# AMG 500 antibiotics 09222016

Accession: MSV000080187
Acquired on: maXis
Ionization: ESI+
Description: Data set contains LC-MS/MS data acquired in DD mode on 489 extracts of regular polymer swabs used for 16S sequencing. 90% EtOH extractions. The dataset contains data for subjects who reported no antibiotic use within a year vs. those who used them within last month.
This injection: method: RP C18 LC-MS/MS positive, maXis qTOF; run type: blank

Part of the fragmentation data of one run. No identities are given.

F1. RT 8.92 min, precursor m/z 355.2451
|Ion m/z|RA|
|:---|:---|
|108.0386|6|
|122.0712|10|
|149.0952|13|
|214.1464|9|
|254.2838|7|
|265.2435|6|
|272.1873|8|
|281.1104|8|
|310.3139|17|
|321.3118|6|
|338.3369|14|
|353.1266|11|
|353.2321|11|
|355.2441|100|

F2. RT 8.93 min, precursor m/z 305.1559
|Ion m/z|RA|
|:---|:---|
|113.0599|7|
|137.1258|9|
|162.9021|6|
|238.9614|7|
|303.1383|22|
|305.1580|100|

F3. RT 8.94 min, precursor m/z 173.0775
|Ion m/z|RA|
|:---|:---|
|114.0566|19|
|116.1088|5|
|121.8392|8|
|130.0494|12|
|132.0982|8|
|134.0452|12|
|173.0787|100|

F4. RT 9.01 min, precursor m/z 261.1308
|Ion m/z|RA|
|:---|:---|
|188.0667|3|
|198.1784|4|
|217.1250|4|
|219.1172|6|
|220.1449|6|
|259.1141|13|
|261.1307|100|

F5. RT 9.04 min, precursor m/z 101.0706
|Ion m/z|RA|
|:---|:---|
|100.0567|13|
|100.0760|10|
|100.1152|5|
|101.0704|100|

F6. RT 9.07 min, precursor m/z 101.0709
|Ion m/z|RA|
|:---|:---|
|100.0762|24|
|100.1120|7|
|101.0698|100|
|101.3619|3|

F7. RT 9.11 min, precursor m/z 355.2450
|Ion m/z|RA|
|:---|:---|
|145.0107|7|
|186.0169|5|
|205.0702|4|
|297.0944|7|
|337.3141|6|
|339.2307|6|
|353.1902|4|
|353.2321|22|
|353.2787|6|
|355.2441|100|

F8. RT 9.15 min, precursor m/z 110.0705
|Ion m/z|RA|
|:---|:---|
|109.0751|100|
|110.0706|67|
|110.4394|3|

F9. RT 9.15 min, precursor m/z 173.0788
|Ion m/z|RA|
|:---|:---|
|113.0333|14|
|130.0612|38|
|173.0777|100|

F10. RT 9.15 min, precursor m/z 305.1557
|Ion m/z|RA|
|:---|:---|
|120.0813|8|
|136.1233|10|
|187.1506|12|
|237.0738|11|
|250.1151|7|
|276.1228|9|
|303.1343|75|
|305.1563|100|

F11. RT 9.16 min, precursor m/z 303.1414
|Ion m/z|RA|
|:---|:---|
|80.9502|15|
|132.9603|11|
|135.1169|13|
|172.0106|8|
|181.0166|5|
|192.0394|9|
|244.1068|17|
|271.1232|10|
|301.1252|32|
|301.1822|6|
|301.2683|6|
|303.1417|100|

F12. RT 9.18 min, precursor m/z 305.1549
|Ion m/z|RA|
|:---|:---|
|261.0541|10|
|303.1400|37|
|303.2648|5|
|305.1592|100|

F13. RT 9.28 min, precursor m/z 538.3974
|Ion m/z|RA|
|:---|:---|
|81.0715|1|
|119.0785|1|
|257.2605|1|
|281.2944|16|
|281.3446|1|
|282.2791|71|
|283.2819|12|
|299.3036|23|
|300.3058|5|
|310.3042|2|
|387.2469|1|
|518.2845|1|
|538.3990|100|

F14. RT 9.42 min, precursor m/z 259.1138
|Ion m/z|RA|
|:---|:---|
|90.9743|20|
|118.9704|3|
|119.0539|2|
|123.1155|5|
|200.1175|2|
|207.0713|2|
|259.1147|100|

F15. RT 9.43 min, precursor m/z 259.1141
|Ion m/z|RA|
|:---|:---|
|81.0346|5|
|90.9620|5|
|90.9781|20|
|244.0699|2|
|256.9348|2|
|259.1127|100|

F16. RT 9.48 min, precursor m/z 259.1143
|Ion m/z|RA|
|:---|:---|
|90.9774|63|
|230.2445|3|
|257.2669|3|
|259.1132|100|

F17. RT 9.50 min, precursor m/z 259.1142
|Ion m/z|RA|
|:---|:---|
|90.9771|35|
|100.0761|2|
|173.0666|4|
|190.9074|5|
|217.1473|4|
|259.1148|100|

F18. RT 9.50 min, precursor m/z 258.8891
|Ion m/z|RA|
|:---|:---|
|90.9757|100|
|138.1060|23|
|255.9618|7|
|257.0961|97|

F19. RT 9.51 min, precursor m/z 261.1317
|Ion m/z|RA|
|:---|:---|
|90.9745|4|
|198.7453|13|
|259.1181|12|
|261.1321|100|

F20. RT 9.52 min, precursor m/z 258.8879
|Ion m/z|RA|
|:---|:---|
|90.9764|93|
|122.1025|11|
|158.0624|11|
|190.9727|18|
|215.1666|14|
|240.1838|18|
|257.0973|100|

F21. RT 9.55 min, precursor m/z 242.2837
|Ion m/z|RA|
|:---|:---|
|85.0999|18|
|99.1226|3|
|100.1169|2|
|128.0579|4|
|156.0101|4|
|172.9778|3|
|242.2819|100|

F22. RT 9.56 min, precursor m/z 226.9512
|Ion m/z|RA|
|:---|:---|
|90.8715|11|
|90.9763|100|
|158.9613|14|
|167.1807|8|

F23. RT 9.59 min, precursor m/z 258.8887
|Ion m/z|RA|
|:---|:---|
|90.9770|87|
|163.1212|17|
|196.0772|17|
|255.1198|10|
|257.0425|7|
|257.1006|100|
|257.2427|8|

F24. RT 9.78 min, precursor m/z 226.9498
|Ion m/z|RA|
|:---|:---|
|90.9768|100|
|96.2409|5|
|108.9861|15|
|158.9628|40|
|170.6359|6|

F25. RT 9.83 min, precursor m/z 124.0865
|Ion m/z|RA|
|:---|:---|
|83.0624|9|
|99.4602|10|
|99.5046|3|
|124.0872|100|

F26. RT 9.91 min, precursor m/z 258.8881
|Ion m/z|RA|
|:---|:---|
|90.9766|100|
|91.9958|10|
|201.0850|24|
|214.1352|16|
|243.1082|12|
|257.1354|10|
|257.2660|19|

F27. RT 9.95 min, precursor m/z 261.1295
|Ion m/z|RA|
|:---|:---|
|80.0277|8|
|136.1153|6|
|245.1701|9|
|259.0803|5|
|261.1287|100|

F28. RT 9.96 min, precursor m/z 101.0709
|Ion m/z|RA|
|:---|:---|
|100.0751|28|
|101.0712|100|

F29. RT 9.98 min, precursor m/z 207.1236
|Ion m/z|RA|
|:---|:---|
|83.0651|8|
|121.0768|10|
|124.0887|36|
|125.0676|16|
|136.0409|12|
|136.0882|9|
|147.0735|7|
|148.0874|43|
|150.0639|20|
|151.1494|4|
|165.1117|30|
|166.0912|19|
|207.1210|100|

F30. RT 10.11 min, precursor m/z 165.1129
|Ion m/z|RA|
|:---|:---|
|83.0593|42|
|85.0418|6|
|91.0554|8|
|107.0593|21|
|108.8514|3|
|124.0850|37|
|125.0860|6|
|137.1030|5|
|148.0875|35|
|149.0881|13|
|165.1106|100|

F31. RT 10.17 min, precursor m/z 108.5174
|Ion m/z|RA|
|:---|:---|
|94.0128|47|
|97.0077|56|
|97.0292|55|
|98.0054|100|
|106.0189|70|

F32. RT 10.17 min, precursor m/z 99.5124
|Ion m/z|RA|
|:---|:---|
|74.9389|3|
|79.9957|2|
|84.9456|2|
|88.0030|17|
|89.0031|13|
|91.0198|3|
|92.9453|5|
|93.9466|3|
|96.0087|3|
|96.9534|2|
|97.0094|100|
|98.0084|6|

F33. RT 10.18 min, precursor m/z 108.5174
|Ion m/z|RA|
|:---|:---|
|86.0246|11|
|88.0059|51|
|92.9487|8|
|94.9455|10|
|97.0086|51|
|98.0124|47|
|100.0166|11|
|106.0146|100|
|107.0129|39|

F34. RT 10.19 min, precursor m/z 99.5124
|Ion m/z|RA|
|:---|:---|
|74.9373|3|
|76.9340|1|
|78.9991|2|
|87.0047|2|
|88.0045|27|
|89.0019|3|
|92.9491|4|
|96.0088|2|
|97.0096|100|
|98.0077|13|

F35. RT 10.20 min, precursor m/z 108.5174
|Ion m/z|RA|
|:---|:---|
|85.0053|9|
|86.0069|9|
|86.0239|15|
|87.0061|22|
|88.0028|42|
|89.0077|12|
|89.9499|15|
|95.0392|15|
|97.0104|100|
|98.0135|84|
|99.1354|11|
|103.0187|10|
|106.0131|82|
|107.0122|18|

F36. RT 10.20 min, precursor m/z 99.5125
|Ion m/z|RA|
|:---|:---|
|74.9399|3|
|79.0022|1|
|87.0034|4|
|88.0044|25|
|92.9475|1|
|96.0087|2|
|96.8709|1|
|97.0097|100|
|97.0338|2|
|98.0070|15|

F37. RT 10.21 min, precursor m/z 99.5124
|Ion m/z|RA|
|:---|:---|
|74.9355|1|
|87.0050|8|
|88.0045|19|
|89.0032|4|
|90.9479|1|
|92.9465|2|
|96.0093|5|
|97.0098|100|
|98.0071|12|

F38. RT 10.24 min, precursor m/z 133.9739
|Ion m/z|RA|
|:---|:---|
|74.9373|33|
|90.0009|23|
|92.9022|8|
|92.9493|18|
|100.9384|13|
|112.9131|9|
|113.9640|10|
|115.9625|83|
|116.9711|8|
|118.9355|11|
|119.0170|10|
|119.0431|12|
|123.9620|37|
|133.9743|100|

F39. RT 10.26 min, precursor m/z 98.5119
|Ion m/z|RA|
|:---|:---|
|86.9881|4|
|87.0055|19|
|88.0228|8|
|91.9519|6|
|93.0011|6|
|95.0107|5|
|96.0095|100|
|97.0106|57|

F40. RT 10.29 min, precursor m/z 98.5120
|Ion m/z|RA|
|:---|:---|
|77.9990|6|
|79.0172|3|
|86.0053|3|
|87.0040|63|
|87.0827|3|
|88.0225|4|
|88.9059|3|
|90.9474|8|
|95.0117|7|
|95.0316|3|
|96.0093|100|
|97.0085|16|

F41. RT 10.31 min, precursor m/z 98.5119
|Ion m/z|RA|
|:---|:---|
|87.0037|41|
|88.0233|12|
|90.9462|20|
|92.9462|12|
|96.0081|100|

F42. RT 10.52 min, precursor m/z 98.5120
|Ion m/z|RA|
|:---|:---|
|77.9990|2|
|86.0076|9|
|87.0046|100|
|90.9461|13|
|95.0105|12|
|95.0992|1|
|95.8747|2|
|95.9478|3|
|96.0095|87|
|97.0081|3|

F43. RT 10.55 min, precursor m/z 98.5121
|Ion m/z|RA|
|:---|:---|
|77.9988|10|
|82.9939|3|
|85.0614|2|
|86.0079|7|
|87.0039|99|
|88.0229|2|
|90.9480|12|
|92.0030|2|
|93.0344|2|
|95.0115|8|
|95.9739|3|
|96.0092|100|
|96.0547|1|
|96.1094|2|

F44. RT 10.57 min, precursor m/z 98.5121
|Ion m/z|RA|
|:---|:---|
|86.0073|6|
|87.0041|61|
|88.9521|1|
|90.9482|9|
|95.0132|1|
|96.0098|100|
|97.0084|1|

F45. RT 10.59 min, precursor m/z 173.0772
|Ion m/z|RA|
|:---|:---|
|87.9452|9|
|90.9470|17|
|95.9871|13|
|98.9995|9|
|121.0226|9|
|125.9615|31|
|130.9653|11|
|132.0032|11|
|133.9657|12|
|134.9740|12|
|148.9747|81|
|149.9401|15|
|150.0123|79|
|173.0762|100|

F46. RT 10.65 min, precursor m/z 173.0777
|Ion m/z|RA|
|:---|:---|
|85.9460|12|
|96.9397|18|
|107.9510|31|
|108.9581|11|
|113.9639|12|
|115.9623|10|
|121.0290|10|
|122.0183|22|
|130.9641|35|
|131.9289|15|
|148.9788|45|
|150.0128|62|
|168.9713|10|
|173.0765|100|

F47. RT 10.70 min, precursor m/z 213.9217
|Ion m/z|RA|
|:---|:---|
|84.9612|14|
|135.9471|7|
|143.9936|13|
|148.9687|9|
|149.9400|8|
|162.0058|13|
|169.9300|24|
|183.9131|18|
|185.0248|8|
|190.9892|13|
|195.9196|9|
|203.9386|17|
|207.9409|9|
|213.9218|100|

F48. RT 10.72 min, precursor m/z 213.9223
|Ion m/z|RA|
|:---|:---|
|84.9597|39|
|90.9028|11|
|108.9157|13|
|131.9618|9|
|132.8910|9|
|149.9103|12|
|168.9253|11|
|169.9366|32|
|186.9366|26|
|203.9457|20|
|204.9477|9|
|206.9429|24|
|211.9296|13|
|213.9219|100|

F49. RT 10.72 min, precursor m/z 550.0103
|Ion m/z|RA|
|:---|:---|
|95.0120|53|
|113.9617|37|
|115.9586|87|
|116.9629|34|
|133.9689|100|
|151.9774|38|
|255.0846|28|
|341.9347|32|
|412.7467|28|
|434.2208|34|
|453.9518|34|
|454.9575|40|
|503.7294|33|
|527.0006|87|

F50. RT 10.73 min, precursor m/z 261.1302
|Ion m/z|RA|
|:---|:---|
|95.0838|11|
|167.9719|10|
|186.9361|19|
|196.9240|17|
|208.8774|11|
|212.9283|13|
|214.9317|12|
|223.9272|10|
|235.9445|10|
|236.9052|11|
|236.9406|13|
|237.9434|32|
|254.9524|10|
|261.1307|100|

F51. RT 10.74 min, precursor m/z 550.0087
|Ion m/z|RA|
|:---|:---|
|115.9607|62|
|117.9612|13|
|121.1052|12|
|133.9694|100|
|151.9773|19|
|246.9202|11|
|247.8860|13|
|247.9344|36|
|256.9672|11|
|299.9297|21|
|324.9271|18|
|510.7050|12|
|526.0010|13|
|526.9960|29|

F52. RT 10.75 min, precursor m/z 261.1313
|Ion m/z|RA|
|:---|:---|
|84.9581|8|
|105.0329|9|
|131.9476|7|
|168.9266|8|
|181.9247|10|
|183.9084|8|
|188.9556|9|
|202.8524|7|
|204.8793|8|
|219.9341|10|
|240.8855|7|
|250.9712|8|
|259.1148|11|
|261.1310|100|

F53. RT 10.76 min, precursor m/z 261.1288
|Ion m/z|RA|
|:---|:---|
|127.0509|5|
|159.9655|4|
|197.9179|6|
|214.9264|5|
|215.9006|5|
|220.9235|10|
|224.8956|4|
|231.9031|7|
|236.9287|4|
|237.9102|5|
|237.9473|11|
|240.8604|5|
|240.9099|7|
|261.1294|100|

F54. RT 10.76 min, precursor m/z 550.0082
|Ion m/z|RA|
|:---|:---|
|115.9593|70|
|117.9587|21|
|131.9728|31|
|133.9672|100|
|151.9786|30|
|166.0309|19|
|247.9319|45|
|259.9218|21|
|299.9258|28|
|427.2331|20|
|433.9402|23|
|477.2707|20|
|537.0198|19|
|537.9936|36|

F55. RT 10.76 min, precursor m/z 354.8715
|Ion m/z|RA|
|:---|:---|
|234.8884|19|
|241.8683|41|
|246.9003|17|
|269.8583|61|
|271.8359|22|
|275.8400|18|
|276.8716|37|
|291.8584|25|
|303.8612|49|
|305.3813|17|
|322.3513|22|
|330.8498|74|
|331.8549|100|
|336.8373|22|

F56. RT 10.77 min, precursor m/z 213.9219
|Ion m/z|RA|
|:---|:---|
|84.9602|49|
|102.9709|26|
|125.9875|31|
|143.9963|19|
|148.9743|10|
|162.0072|31|
|169.9347|20|
|183.9071|17|
|186.9347|43|
|189.9618|14|
|190.0129|12|
|201.9238|22|
|203.9341|19|
|213.9213|100|

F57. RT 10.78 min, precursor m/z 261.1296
|Ion m/z|RA|
|:---|:---|
|157.8985|10|
|176.9035|9|
|179.0206|11|
|186.9365|12|
|214.9314|20|
|237.9109|11|
|237.9508|10|
|239.9530|10|
|252.9636|14|
|253.8755|13|
|254.9551|15|
|256.9917|12|
|259.1123|26|
|261.1282|100|

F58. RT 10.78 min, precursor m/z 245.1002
|Ion m/z|RA|
|:---|:---|
|89.0595|15|
|96.0921|11|
|105.0678|9|
|113.9642|12|
|125.9584|8|
|144.0908|16|
|150.0045|14|
|169.0537|13|
|180.8920|8|
|192.9174|14|
|224.9062|16|
|226.9078|11|
|233.9283|9|
|245.0977|100|

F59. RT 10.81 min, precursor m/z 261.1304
|Ion m/z|RA|
|:---|:---|
|102.9676|9|
|131.9730|11|
|147.0723|8|
|150.9174|8|
|152.9316|9|
|189.0882|11|
|190.0163|8|
|196.9192|14|
|199.1651|10|
|211.9403|8|
|221.9547|9|
|236.8828|8|
|236.9305|8|
|261.1276|100|

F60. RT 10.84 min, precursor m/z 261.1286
|Ion m/z|RA|
|:---|:---|
|125.9766|7|
|186.9366|6|
|187.9739|9|
|196.9328|6|
|207.8885|7|
|208.8814|7|
|214.9283|20|
|231.8539|7|
|236.8768|7|
|236.9416|9|
|237.9426|11|
|245.2212|8|
|254.9563|10|
|261.1286|100|

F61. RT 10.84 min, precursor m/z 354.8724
|Ion m/z|RA|
|:---|:---|
|84.9663|20|
|205.8399|20|
|222.8949|25|
|223.8482|26|
|241.8650|28|
|255.8424|26|
|257.0988|20|
|258.8652|28|
|291.8691|26|
|303.8603|20|
|313.8431|23|
|330.8521|21|
|331.8591|100|
|333.8563|23|

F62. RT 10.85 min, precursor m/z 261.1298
|Ion m/z|RA|
|:---|:---|
|108.9567|12|
|134.9820|10|
|154.9276|11|
|163.0300|15|
|177.9797|9|
|199.1801|15|
|217.9227|18|
|219.9332|28|
|225.9029|12|
|237.1229|9|
|237.8741|11|
|237.9164|14|
|241.2355|9|
|261.1304|100|

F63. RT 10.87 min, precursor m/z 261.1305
|Ion m/z|RA|
|:---|:---|
|149.0051|14|
|152.9313|13|
|178.9182|12|
|189.9893|11|
|190.8698|19|
|200.8628|10|
|203.9179|10|
|218.9894|18|
|222.7640|17|
|241.8963|11|
|252.9006|11|
|255.9185|11|
|259.1115|11|
|261.1294|100|

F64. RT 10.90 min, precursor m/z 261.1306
|Ion m/z|RA|
|:---|:---|
|147.0642|34|
|147.9059|33|
|158.0027|28|
|164.9043|31|
|168.9209|38|
|180.9587|43|
|188.9465|30|
|219.9206|33|
|226.8897|35|
|236.9431|100|
|237.9457|61|
|243.0953|51|
|248.9982|49|
|254.9388|35|

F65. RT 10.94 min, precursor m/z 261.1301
|Ion m/z|RA|
|:---|:---|
|154.9259|6|
|168.9297|7|
|173.8772|6|
|188.8999|6|
|193.9166|5|
|196.9248|15|
|214.8967|6|
|237.9462|12|
|238.0038|6|
|243.9258|7|
|254.8841|6|
|254.9523|7|
|259.1136|6|
|261.1292|100|

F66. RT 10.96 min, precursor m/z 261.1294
|Ion m/z|RA|
|:---|:---|
|112.9552|7|
|160.9037|8|
|177.1379|10|
|179.9716|8|
|210.9019|10|
|219.0295|9|
|220.9800|9|
|232.9517|9|
|235.8800|8|
|236.9283|17|
|238.9403|7|
|245.9263|13|
|255.9145|9|
|261.1288|100|

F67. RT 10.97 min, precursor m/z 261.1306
|Ion m/z|RA|
|:---|:---|
|113.8655|5|
|204.9523|6|
|213.8763|9|
|214.9314|9|
|226.8986|8|
|228.9151|8|
|229.2496|5|
|232.9392|7|
|237.9426|15|
|245.9014|3|
|249.9105|6|
|259.1172|6|
|261.1313|100|

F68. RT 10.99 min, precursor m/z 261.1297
|Ion m/z|RA|
|:---|:---|
|77.0391|11|
|172.9154|8|
|179.8681|8|
|205.8768|11|
|207.9131|11|
|212.9292|10|
|214.9330|12|
|224.0004|9|
|226.8899|16|
|237.9418|11|
|239.9669|8|
|251.8856|8|
|255.9190|9|
|261.1284|100|

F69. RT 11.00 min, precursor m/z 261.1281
|Ion m/z|RA|
|:---|:---|
|87.0439|8|
|131.9772|8|
|158.9703|7|
|167.9613|9|
|182.9278|7|
|187.9653|8|
|204.9360|8|
|214.9243|15|
|215.8426|8|
|219.9300|8|
|237.8942|8|
|245.9381|10|
|254.8791|11|
|261.1282|100|

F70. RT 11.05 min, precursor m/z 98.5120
|Ion m/z|RA|
|:---|:---|
|78.0004|22|
|87.0043|97|
|90.9450|8|
|95.0138|28|
|96.0092|100|
|97.0118|17|

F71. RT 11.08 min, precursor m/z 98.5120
|Ion m/z|RA|
|:---|:---|
|77.9978|3|
|86.0059|12|
|87.0037|66|
|90.9486|3|
|95.0118|5|
|96.0094|100|
|97.0100|7|

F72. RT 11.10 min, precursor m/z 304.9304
|Ion m/z|RA|
|:---|:---|
|127.8623|9|
|180.8833|10|
|198.8955|9|
|205.8633|14|
|226.8943|25|
|227.8885|12|
|237.8777|10|
|251.8869|12|
|253.8781|28|
|263.9031|100|
|276.8935|16|
|281.8791|29|
|281.9117|23|
|303.1363|29|

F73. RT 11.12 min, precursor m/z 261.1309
|Ion m/z|RA|
|:---|:---|
|114.9630|10|
|120.9690|13|
|127.0788|10|
|134.9389|13|
|155.1377|9|
|191.8682|9|
|203.9649|10|
|214.9073|12|
|214.9305|10|
|218.9167|11|
|224.8967|14|
|232.8956|13|
|245.1309|11|
|261.1313|100|

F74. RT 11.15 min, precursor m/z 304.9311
|Ion m/z|RA|
|:---|:---|
|111.8669|15|
|195.8700|25|
|198.8962|27|
|208.8878|18|
|210.8748|15|
|213.8807|24|
|215.8977|16|
|226.8931|38|
|231.9082|19|
|253.8792|63|
|263.9052|100|
|281.8815|28|
|281.9143|35|
|303.1414|40|

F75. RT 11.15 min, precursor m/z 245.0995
|Ion m/z|RA|
|:---|:---|
|84.9600|11|
|141.9665|10|
|155.9699|11|
|174.9850|11|
|179.9703|11|
|199.0549|13|
|202.9760|12|
|204.7632|8|
|220.9671|12|
|226.8962|11|
|227.9369|16|
|234.9501|6|
|238.0504|7|
|245.0991|100|

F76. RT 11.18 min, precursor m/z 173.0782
|Ion m/z|RA|
|:---|:---|
|90.9007|3|
|120.9846|3|
|122.0178|3|
|123.0193|3|
|125.9632|3|
|142.9851|3|
|147.9939|4|
|148.9749|11|
|149.9371|17|
|150.0130|15|
|150.9753|7|
|151.9342|3|
|167.9658|4|
|173.0764|100|

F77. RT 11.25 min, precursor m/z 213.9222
|Ion m/z|RA|
|:---|:---|
|125.9629|58|
|125.9861|60|
|134.9946|74|
|135.1185|49|
|143.9971|38|
|169.9271|100|
|172.9733|64|
|183.9162|38|
|186.9382|49|
|195.0843|42|
|196.1251|62|
|201.9235|53|
|204.9424|87|
|211.9408|49|

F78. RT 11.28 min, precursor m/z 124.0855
|Ion m/z|RA|
|:---|:---|
|87.0460|13|
|90.9471|42|
|99.9458|23|
|100.9456|11|
|112.0349|14|
|113.9641|56|
|116.9474|21|
|117.9608|14|
|124.0871|100|

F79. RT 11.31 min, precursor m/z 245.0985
|Ion m/z|RA|
|:---|:---|
|103.9562|9|
|105.9338|9|
|118.9641|8|
|124.0866|13|
|131.9884|14|
|169.8694|7|
|175.9034|11|
|202.9728|13|
|215.9388|5|
|245.0963|100|

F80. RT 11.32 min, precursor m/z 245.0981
|Ion m/z|RA|
|:---|:---|
|134.9435|7|
|160.0779|9|
|161.0117|9|
|171.9617|7|
|175.0887|9|
|195.1179|5|
|201.0124|10|
|201.9223|7|
|213.0555|12|
|215.0897|5|
|217.0480|7|
|245.1002|100|

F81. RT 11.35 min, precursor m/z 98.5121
|Ion m/z|RA|
|:---|:---|
|87.0022|26|
|95.0100|14|
|96.0092|100|
|96.8921|6|

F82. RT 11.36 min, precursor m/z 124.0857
|Ion m/z|RA|
|:---|:---|
|103.0114|15|
|112.0156|13|
|113.9631|44|
|117.9569|10|
|121.0208|7|
|124.0854|100|

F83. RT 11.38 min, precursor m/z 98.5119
|Ion m/z|RA|
|:---|:---|
|86.9603|4|
|88.9430|11|
|96.0087|100|

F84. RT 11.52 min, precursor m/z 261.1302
|Ion m/z|RA|
|:---|:---|
|86.0587|6|
|178.9427|5|
|186.9442|6|
|210.8950|5|
|218.8622|4|
|233.0722|6|
|235.9505|5|
|246.8907|4|
|259.1149|6|
|261.1303|100|

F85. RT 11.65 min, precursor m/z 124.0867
|Ion m/z|RA|
|:---|:---|
|83.0605|6|
|124.0870|100|

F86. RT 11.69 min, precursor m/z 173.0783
|Ion m/z|RA|
|:---|:---|
|130.0596|7|
|132.0513|4|
|134.0686|8|
|173.0776|100|

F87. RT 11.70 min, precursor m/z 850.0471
|Ion m/z|RA|
|:---|:---|
|87.0427|8|
|145.1061|4|
|245.9377|10|
|246.9223|11|
|359.9385|4|
|427.9641|4|
|543.9688|4|
|635.9689|4|
|639.1777|5|
|655.9849|4|
|675.9811|16|
|807.9986|100|
|809.0147|12|
|850.0485|16|

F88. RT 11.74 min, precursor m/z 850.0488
|Ion m/z|RA|
|:---|:---|
|87.0439|8|
|175.9873|5|
|243.9417|6|
|245.9316|9|
|246.9162|10|
|299.9148|5|
|359.9450|7|
|431.9448|6|
|543.9492|5|
|563.9820|9|
|675.9767|18|
|808.0052|100|
|809.0073|16|
|850.0554|19|

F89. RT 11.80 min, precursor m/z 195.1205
|Ion m/z|RA|
|:---|:---|
|89.0602|67|
|97.0305|53|
|133.0861|36|
|135.0407|100|
|152.9712|39|

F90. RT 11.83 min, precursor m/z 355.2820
|Ion m/z|RA|
|:---|:---|
|84.0909|3|
|95.0156|3|
|132.9729|2|
|180.1430|4|
|211.9753|4|
|217.1940|3|
|339.3502|4|
|353.1849|3|
|353.2284|2|
|355.2798|100|

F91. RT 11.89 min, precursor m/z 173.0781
|Ion m/z|RA|
|:---|:---|
|87.0456|7|
|108.9612|8|
|130.0571|12|
|130.0837|12|
|156.9632|6|
|157.0485|8|
|170.0726|5|
|173.0768|100|
